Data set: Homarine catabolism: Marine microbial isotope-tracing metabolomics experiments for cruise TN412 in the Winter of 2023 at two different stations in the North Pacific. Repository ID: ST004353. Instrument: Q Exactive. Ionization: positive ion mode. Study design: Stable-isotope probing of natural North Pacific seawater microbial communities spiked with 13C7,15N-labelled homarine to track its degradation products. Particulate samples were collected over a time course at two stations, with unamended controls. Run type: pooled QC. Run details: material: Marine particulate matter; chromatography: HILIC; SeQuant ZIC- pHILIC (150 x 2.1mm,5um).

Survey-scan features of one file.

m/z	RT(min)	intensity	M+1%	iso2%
339.253	1.55	3.9e5	20	-
274.274	1.58	8.0e5	19	-
294.191	1.60	4.3e5	12	-
99.045	1.62	4.8e5	6	-
266.160	1.63	9.2e5	15	-
249.133	1.63	8.3e5	13	-
163.133	1.65	9.5e5	9	-
311.222	1.66	7.0e5	24	-
338.181	1.73	3.3e6	15	3
366.213	1.73	6.0e5	15	-
198.185	1.73	5.9e5	13	-
290.269	1.73	5.4e5	24	-
343.137	1.73	4.8e5	17	-
73.077	1.77	3.6e5	-	-
104.071	1.79	2.9e5	-	-
284.171	1.85	5.0e5	12	-
267.144	1.85	4.7e5	12	-
344.228	1.85	4.0e5	16	-
218.212	1.87	3.6e5	14	-
226.180	1.93	6.4e5	15	-
244.191	1.93	5.1e5	13	6
300.202	1.93	4.3e5	15	-
289.249	1.93	4.1e5	16	-
239.149	2.02	7.4e5	9	-
104.071	2.02	3.4e5	5	-
100.076	2.04	9.4e5	5	-
302.196	2.05	3.3e6	17	2
135.102	2.07	3.2e5	-	-
152.128	2.07	3.0e5	-	-
98.072	2.10	2.1e6	-	-
112.087	2.10	1.6e6	-	-
97.077	2.10	8.4e5	-	-
110.072	2.10	6.9e5	-	-
122.072	2.10	5.4e5	-	-
151.097	2.10	4.6e5	-	-
125.082	2.10	3.2e5	-	-
85.077	2.10	3.1e5	-	-
114.092	2.12	3.0e6	7	-
195.123	2.13	2.0e7	9	1
212.149	2.13	3.1e6	10	-
240.181	2.13	2.9e6	11	-
73.077	2.13	1.6e6	-	-
217.105	2.13	1.5e6	10	-
101.071	2.13	6.7e5	-	-
177.112	2.13	4.2e5	7	-
89.060	2.13	3.9e5	-	-
133.086	2.15	5.3e5	-	-
202.180	2.25	1.3e7	12	1
227.176	2.25	7.1e5	14	-
126.055	2.25	6.4e5	-	-
233.150	2.25	3.1e5	14	-
292.176	2.27	4.3e5	-	-
151.097	2.29	2.9e6	6	1
168.123	2.29	1.2e6	-	-
284.197	2.29	8.1e5	16	-
89.060	2.29	3.2e5	-	-
247.167	2.30	1.4e6	12	-
239.139	2.30	1.3e6	12	-
124.087	2.30	1.0e6	7	-
280.176	2.30	8.5e5	13	-
100.076	2.30	8.3e5	5	-
217.107	2.32	8.0e5	11	-
206.139	2.32	4.4e5	11	-
98.072	2.33	5.9e5	-	-
73.077	2.33	3.5e5	-	-
284.171	2.35	1.3e6	13	-
267.144	2.35	8.0e5	12	-
249.133	2.35	3.2e5	15	-
96.045	2.55	1.3e6	6	-
123.056	2.78	1.4e6	8	-
98.072	2.96	4.9e5	-	-
98.072	3.02	6.4e5	-	-
73.077	3.02	3.4e5	-	-
98.072	3.13	7.9e5	-	-
112.087	3.13	6.8e5	-	-
110.072	3.13	4.3e5	-	-
122.071	3.13	4.0e5	-	-
97.077	3.13	3.8e5	-	-
130.086	3.18	2.0e6	7	-
148.097	3.18	1.5e6	-	-
74.097	3.24	7.9e5	-	-
98.072	3.25	9.5e5	-	-
112.087	3.25	6.2e5	-	-
110.072	3.25	4.1e5	-	-
122.072	3.25	3.8e5	-	-
97.077	3.25	3.7e5	-	-
96.089	3.25	3.6e5	-	-
73.077	3.25	3.5e5	-	-
83.061	3.42	1.1e6	-	-
98.072	3.42	5.3e5	-	-
88.076	3.42	3.4e5	-	-
284.171	3.44	4.5e5	18	-
98.072	3.53	5.8e5	-	-
134.081	3.61	3.2e5	-	-
96.089	3.62	3.5e5	-	-
62.983	3.85	6.6e5	-	-
96.089	3.90	3.8e5	-	-
252.109	3.91	6.7e5	11	-
98.072	3.93	6.6e5	-	-
73.077	3.93	3.9e5	-	-
112.087	3.94	3.1e5	16	-
121.040	3.97	5.4e5	9	-
139.050	3.97	3.5e5	8	-
74.097	4.00	5.4e5	-	-
150.113	4.02	1.2e6	7	-
62.982	4.23	5.2e5	-	-
114.092	4.28	5.0e5	-	-
88.076	4.28	4.2e5	-	-
98.072	4.43	1.4e6	-	-
73.077	4.43	8.5e5	-	-
101.071	4.43	4.1e5	-	-
140.082	4.43	3.0e5	-	-
97.077	4.43	3.0e5	-	-
112.112	4.45	5.7e7	8	-
95.086	4.45	4.8e6	8	-
124.087	4.45	5.5e5	-	-
124.040	4.48	3.3e6	7	1
62.982	4.51	5.1e5	-	-
74.097	4.59	6.2e5	-	-
98.072	4.65	1.2e6	3	-
73.077	4.65	6.6e5	-	-
112.087	4.65	5.8e5	-	-
101.071	4.65	4.6e5	-	-
140.082	4.65	3.6e5	-	-
97.077	4.65	3.4e5	-	-
120.102	4.70	4.1e5	-	-
98.072	4.79	3.2e6	-	-
112.087	4.79	1.8e6	-	-
73.077	4.79	1.3e6	-	-
97.077	4.79	1.0e6	-	-
101.071	4.79	9.3e5	-	-
110.072	4.79	9.2e5	-	-
122.072	4.79	8.3e5	-	-
140.082	4.79	8.2e5	-	-
124.087	4.79	7.5e5	6	-
137.082	4.79	6.9e5	-	-
151.098	4.79	5.2e5	-	-
136.087	4.79	4.8e5	-	-
125.082	4.79	4.5e5	-	-
99.056	4.79	3.9e5	-	-
154.098	4.79	3.8e5	-	-
84.056	4.79	3.5e5	-	-
128.082	4.79	3.4e5	-	-
87.056	4.79	3.0e5	-	-
126.066	4.79	2.9e5	-	-
214.065	4.82	7.0e5	10	-
62.982	4.88	4.5e5	-	-
98.072	5.02	8.7e5	-	-
73.077	5.02	3.6e5	-	-
112.087	5.02	3.3e5	-	-
269.108	5.08	5.4e5	12	4
269.101	5.15	3.1e5	-	-
268.104	5.17	4.8e6	-	-
114.092	5.29	4.7e5	-	-
137.059	5.31	4.7e5	14	7
62.983	5.31	4.5e5	-	-
136.062	5.35	7.4e6	6	1
74.097	5.37	5.9e5	-	-
98.072	5.40	8.2e5	2	-
73.077	5.40	4.2e5	-	-
112.087	5.40	3.7e5	-	-
272.970	5.58	3.9e5	-	-
265.004	5.60	5.1e5	-	-
92.037	5.64	1.1e6	-	-
74.097	5.66	5.6e5	-	-
107.967	5.66	5.0e5	-	-
134.118	5.74	3.5e5	-	-
74.097	5.81	5.6e5	-	-
96.089	5.81	4.1e5	-	-
128.954	5.98	1.7e6	-	-
145.072	6.03	3.3e6	-	-
276.196	6.04	8.9e5	21	-
96.089	6.06	3.6e5	-	-
154.053	6.07	9.1e5	5	5
134.118	6.07	4.0e5	-	-
98.072	6.13	1.2e6	-	-
97.077	6.13	9.4e5	-	-
110.072	6.13	7.0e5	-	-
122.072	6.13	6.7e5	-	-
140.082	6.13	3.9e5	-	-
136.087	6.13	3.4e5	-	-
94.066	6.30	4.9e5	-	-
143.066	6.31	1.4e6	-	-
139.052	6.31	6.4e5	-	-
196.108	6.31	3.6e5	-	-
146.076	6.36	6.8e7	-	-
138.055	6.36	4.9e7	7	-
145.078	6.36	4.7e6	-	-
144.069	6.36	4.3e6	-	-
144.075	6.36	1.5e6	-	-
204.129	6.36	5.8e5	-	-
142.062	6.36	5.1e5	-	-
148.080	6.36	3.1e5	-	-
145.072	6.37	1.8e7	-	-
101.083	6.40	5.4e5	-	-
74.097	6.45	8.1e5	-	-
114.092	6.45	5.2e5	-	-
120.081	6.47	7.1e5	-	-
166.086	6.48	7.8e5	12	-
247.167	6.50	4.4e5	-	-
88.076	6.56	4.3e5	8	-
61.040	6.59	1.7e6	2	-
338.342	6.60	1.2e6	-	-
83.061	6.71	4.6e5	-	-
118.065	6.74	1.3e6	-	-
239.139	6.74	9.4e5	15	-
149.023	6.83	3.3e5	-	-
98.072	6.86	8.5e5	-	-
73.077	6.86	5.3e5	-	-
112.087	6.86	3.8e5	-	-
101.071	6.86	3.4e5	-	-
84.056	6.94	5.2e5	-	-
122.072	6.94	3.9e5	-	-
123.067	6.94	3.0e5	-	-
192.123	6.97	3.7e5	-	-
98.072	6.99	3.3e6	-	-
73.077	6.99	2.2e6	-	-
112.087	6.99	1.5e6	-	-
101.071	6.99	1.4e6	-	-
140.082	6.99	7.4e5	-	-
83.061	6.99	6.5e5	-	-
97.077	6.99	5.9e5	-	-
102.067	6.99	5.7e5	-	-
110.072	6.99	5.1e5	-	-
137.082	6.99	4.9e5	-	-
117.066	6.99	4.0e5	-	-
151.098	6.99	3.7e5	-	-
154.098	6.99	3.6e5	-	-
126.066	6.99	3.4e5	-	-
89.072	6.99	3.2e5	-	-
99.056	6.99	3.2e5	-	-
179.093	6.99	3.1e5	-	-
155.093	6.99	3.1e5	-	-
113.071	6.99	3.0e5	-	-
136.087	6.99	3.0e5	-	-
120.102	7.02	4.5e5	-	-
112.051	7.11	3.1e5	-	-
173.129	7.11	3.0e5	-	-
62.061	7.14	4.3e5	-	-
159.028	7.23	6.6e5	7	-
137.046	7.25	3.7e6	6	1
88.076	7.31	3.9e5	6	-
150.113	7.34	6.5e5	7	-
144.102	7.39	2.0e6	-	-
85.077	7.43	3.5e5	-	-
98.072	7.45	1.3e6	-	-
73.077	7.45	1.1e6	-	-
112.087	7.45	6.9e5	-	-
101.071	7.45	6.9e5	-	-
140.082	7.45	5.1e5	-	-
97.077	7.45	3.8e5	-	-
137.082	7.45	3.1e5	-	-
84.056	7.45	3.1e5	-	-
132.102	7.46	6.9e6	7	-
123.041	7.48	4.6e5	15	-
127.073	7.51	7.9e5	5	-
76.076	7.52	1.6e7	0	-
151.144	7.52	5.6e5	9	-
285.145	7.52	3.1e5	-	-
77.080	7.54	6.2e5	6	-
86.097	7.54	3.5e5	8	-
184.064	7.55	5.4e5	7	-
157.097	7.63	1.5e6	-	-
206.139	7.63	1.2e6	13	-
112.051	7.65	4.8e6	5	1
118.065	7.66	1.1e6	-	-
162.113	7.71	6.6e5	9	-
88.076	7.77	3.8e5	-	-
98.072	7.80	6.8e5	7	-
182.067	7.80	4.9e5	9	-
171.113	7.87	2.3e6	-	-
112.087	7.87	3.8e5	-	-
73.077	7.87	3.3e5	-	-
98.072	7.90	4.3e5	-	-
179.005	7.91	4.4e5	-	-
86.097	7.97	3.4e5	-	-
132.102	7.99	8.7e5	-	-
124.100	8.00	1.4e6	-	-
88.076	8.00	4.0e5	-	-
118.087	8.04	2.6e8	6	-
204.123	8.04	9.7e5	9	-
62.061	8.04	5.0e5	-	-
119.084	8.05	2.0e6	10	5
235.165	8.05	3.4e5	-	-
176.139	8.07	1.1e6	9	-
170.970	8.08	5.0e5	-	-
150.058	8.08	4.9e5	-	-
123.097	8.08	3.5e5	-	-
234.077	8.10	1.7e6	-	-
130.050	8.10	3.7e5	-	-
98.072	8.11	2.8e6	-	-
73.077	8.11	2.8e6	-	-
112.087	8.11	2.3e6	-	-
101.071	8.11	1.9e6	-	-
84.056	8.11	9.9e5	-	-
83.061	8.11	9.8e5	-	-
97.077	8.11	9.7e5	-	-
110.072	8.11	7.7e5	-	-
102.067	8.11	5.6e5	-	-
141.066	8.11	4.7e5	-	-
113.071	8.11	4.2e5	-	-
163.098	8.11	4.1e5	-	-
125.071	8.11	3.1e5	-	-
92.037	8.17	7.9e5	6	-
114.092	8.21	4.8e5	-	-
157.097	8.21	3.7e5	-	-
86.061	8.21	3.3e5	-	-
112.087	8.22	6.8e5	-	-
110.072	8.22	4.6e5	-	-
122.071	8.22	4.0e5	-	-
137.082	8.22	3.9e5	-	-
97.077	8.22	3.8e5	-	-
140.082	8.22	3.5e5	-	-
186.039	8.25	3.1e5	-	-
141.031	8.27	7.5e5	4	-
164.057	8.27	3.6e5	-	-
152.057	8.27	3.5e5	-	-
112.087	8.33	4.4e5	-	-
110.072	8.33	3.0e5	-	-
118.065	8.34	1.2e6	-	-
190.108	8.34	5.7e5	-	-
194.085	8.38	4.0e5	-	-
62.061	8.39	4.7e5	-	-
269.088	8.41	3.0e5	14	-
137.046	8.42	1.3e6	7	-
291.070	8.42	9.5e5	12	-
62.061	8.45	4.4e5	-	-
128.954	8.51	1.1e6	-	-
86.061	8.56	3.3e5	-	-
138.055	8.59	3.7e6	7	-
112.087	8.62	3.2e5	-	-
61.040	8.67	3.4e5	-	-
62.061	8.70	4.9e5	-	-
112.051	8.71	3.8e5	-	-
98.072	8.75	8.3e5	5	-
73.077	8.75	6.7e5	-	-
101.071	8.75	4.4e5	-	-
163.098	8.76	5.3e5	3	-
175.108	8.78	1.3e6	-	-
118.065	8.78	1.2e6	-	-
158.081	8.78	7.3e5	-	-
180.125	8.78	7.1e5	-	-
181.122	8.78	6.5e5	4	-
176.105	8.78	3.4e5	19	-
112.051	8.82	7.4e5	5	-
114.092	8.82	4.2e5	-	-
61.040	8.82	4.0e5	-	-
244.093	8.82	3.3e5	-	-
143.082	8.85	7.1e5	8	-
158.154	8.87	4.4e5	-	-
139.050	8.91	7.7e5	9	-
162.113	8.94	9.1e6	-	-
104.071	8.94	3.2e6	5	-
62.061	8.94	5.0e5	-	-
114.092	8.94	3.8e5	-	-
98.072	8.97	4.0e6	-	-
73.077	8.97	3.1e6	-	-
112.087	8.97	2.9e6	-	-
101.071	8.97	2.0e6	-	-
97.077	8.97	1.4e6	-	-
110.072	8.97	1.4e6	-	-
137.082	8.97	1.3e6	-	-
140.082	8.97	1.3e6	-	-
124.087	8.97	9.9e5	5	-
102.067	8.97	8.9e5	-	-
122.072	8.97	7.5e5	-	-
151.098	8.97	6.8e5	-	-
136.087	8.97	6.4e5	-	-
123.067	8.97	6.2e5	-	-
154.098	8.97	6.1e5	-	-
179.093	8.97	5.9e5	-	-
117.066	8.97	5.8e5	-	-
126.066	8.97	5.8e5	-	-
95.061	8.97	5.2e5	-	-
84.056	8.97	5.2e5	-	-
99.067	8.97	4.9e5	-	-
75.056	8.97	4.8e5	-	-
125.082	8.97	4.4e5	-	-
113.071	8.97	4.4e5	-	-
167.093	8.97	4.3e5	-	-
85.077	8.97	4.2e5	-	-
128.082	8.97	4.0e5	-	-
99.056	8.97	4.0e5	-	-
146.076	8.97	4.0e5	-	-
114.067	8.97	4.0e5	-	-
149.082	8.97	3.9e5	-	-
86.061	8.97	3.9e5	-	-
156.077	8.97	3.9e5	-	-
208.119	8.97	3.8e5	-	-
125.071	8.97	3.7e5	-	-
152.082	8.97	3.6e5	-	-
139.018	8.97	3.4e5	-	-
178.108	8.97	3.4e5	-	-
165.077	8.97	3.4e5	-	-
146.093	8.97	3.3e5	-	-
89.072	8.97	3.3e5	-	-
166.098	8.97	3.3e5	-	-
138.066	8.97	3.2e5	-	-
163.116	8.99	7.4e5	-	-
285.145	9.01	3.4e5	18	-
